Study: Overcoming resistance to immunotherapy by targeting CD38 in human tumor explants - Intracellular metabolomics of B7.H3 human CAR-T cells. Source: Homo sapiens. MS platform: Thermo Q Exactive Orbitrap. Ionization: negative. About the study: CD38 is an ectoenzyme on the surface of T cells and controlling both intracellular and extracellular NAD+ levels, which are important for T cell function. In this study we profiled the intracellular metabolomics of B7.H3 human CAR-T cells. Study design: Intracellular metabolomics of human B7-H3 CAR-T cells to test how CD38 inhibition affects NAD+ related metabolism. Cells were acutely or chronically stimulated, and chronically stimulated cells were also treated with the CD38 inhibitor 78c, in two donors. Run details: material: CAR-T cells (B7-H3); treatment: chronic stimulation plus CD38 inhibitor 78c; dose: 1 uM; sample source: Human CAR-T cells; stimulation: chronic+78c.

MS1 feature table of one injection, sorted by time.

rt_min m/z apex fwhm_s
4.22 148.051 1.0e6 5
4.22 131.036 9.7e5 5
4.22 163.062 9.5e5 5
4.22 122.036 9.4e5 5
4.22 232.924 9.2e5 6
4.22 136.051 9.1e5 5
4.22 171.067 8.0e5 6
4.22 134.036 7.4e5 5
4.22 175.062 7.1e5 5
4.22 157.052 5.9e5 5
4.22 133.052 5.7e5 5
4.22 118.041 5.5e5 5
4.22 159.067 5.4e5 7
4.22 150.067 5.0e5 6
4.22 120.056 4.7e5 5
4.22 147.067 4.6e5 6
4.22 107.025 4.4e5 5
4.22 130.041 4.3e5 3
4.22 162.067 4.1e5 5
4.22 124.051 3.9e5 5
4.22 202.073 3.7e5 6
4.22 366.121 3.7e5 13
4.22 198.078 3.7e5 6
4.22 161.046 3.6e5 7
4.22 166.062 3.5e5 6
4.22 173.082 3.4e5 5
4.22 150.031 3.1e5 6
4.22 110.036 3.0e5 6
4.22 105.045 2.9e5 36
4.22 160.051 2.9e5 6
4.22 90.009 2.6e5 7
4.22 146.072 2.6e5 8
4.22 178.062 2.6e5 5
4.22 164.046 2.6e5 5
4.22 113.035 2.5e5 14
4.22 120.020 2.3e5 5
4.22 188.057 2.2e5 6
4.22 201.077 2.0e5 3
4.22 213.088 1.9e5 6
4.22 174.067 1.8e5 17
